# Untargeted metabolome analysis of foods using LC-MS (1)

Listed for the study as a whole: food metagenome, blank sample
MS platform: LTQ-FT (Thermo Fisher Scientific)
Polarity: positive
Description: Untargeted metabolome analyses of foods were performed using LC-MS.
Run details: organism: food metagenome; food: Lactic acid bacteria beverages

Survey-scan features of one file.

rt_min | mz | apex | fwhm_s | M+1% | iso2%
41.39 | 394.580 | 1.9e4 | 15 | - | -
41.39 | 1227.626 | 1.9e4 | 31 | - | -
41.39 | 1325.618 | 1.8e4 | 8 | - | -
41.39 | 1178.052 | 1.6e4 | 11 | 108 | -
41.39 | 1177.243 | 1.5e4 | 12 | 112 | -
41.39 | 460.333 | 1.5e4 | 17 | - | -
41.42 | 690.501 | 4.5e4 | 19 | - | -
41.42 | 613.781 | 4.5e4 | 12 | - | -
41.42 | 789.138 | 3.5e4 | 21 | - | -
41.42 | 552.403 | 2.4e4 | 26 | - | -
41.45 | 877.900 | 6.7e4 | 13 | 90 | -
41.45 | 590.307 | 5.1e4 | 7 | 121 | -
41.45 | 1079.552 | 1.8e4 | 29 | - | -
41.51 | 614.314 | 3.7e4 | 20 | 63 | -
41.51 | 642.693 | 1.7e4 | 11 | 108 | -
41.51 | 988.943 | 1.7e4 | 11 | 64 | -
41.54 | 603.796 | 6.2e4 | 13 | 53 | -
41.54 | 805.976 | 3.4e4 | 15 | 83 | -
41.54 | 690.517 | 2.5e4 | 7 | - | -
41.57 | 540.296 | 2.0e4 | 31 | 60 | -
41.57 | 675.373 | 1.9e4 | 13 | 40 | -
41.57 | 533.553 | 1.8e4 | 11 | 54 | -
41.57 | 631.800 | 1.5e4 | 9 | 52 | -
41.64 | 770.063 | 1.7e4 | 13 | 132 | -
41.67 | 882.899 | 3.8e4 | 13 | - | -
41.70 | 889.908 | 4.8e4 | 10 | 103 | -
41.70 | 459.261 | 3.7e4 | 25 | 21 | -
41.70 | 925.133 | 1.5e4 | 45 | 150 | -
41.73 | 690.478 | 2.5e4 | 27 | - | -
41.73 | 898.291 | 2.2e4 | 21 | - | -
41.73 | 783.903 | 1.7e4 | 12 | 26 | -
41.73 | 925.122 | 1.7e4 | 14 | - | -
41.73 | 552.388 | 1.6e4 | 25 | - | -
41.78 | 438.728 | 3.7e4 | 14 | 63 | -
41.78 | 925.301 | 1.5e4 | 29 | - | -
41.81 | 613.786 | 2.6e4 | 7 | - | -
41.81 | 440.236 | 1.9e4 | 10 | - | -
41.84 | 439.735 | 4.5e4 | 14 | 33 | -
41.84 | 613.773 | 2.7e4 | 18 | - | -
41.84 | 672.376 | 2.5e4 | 10 | - | -
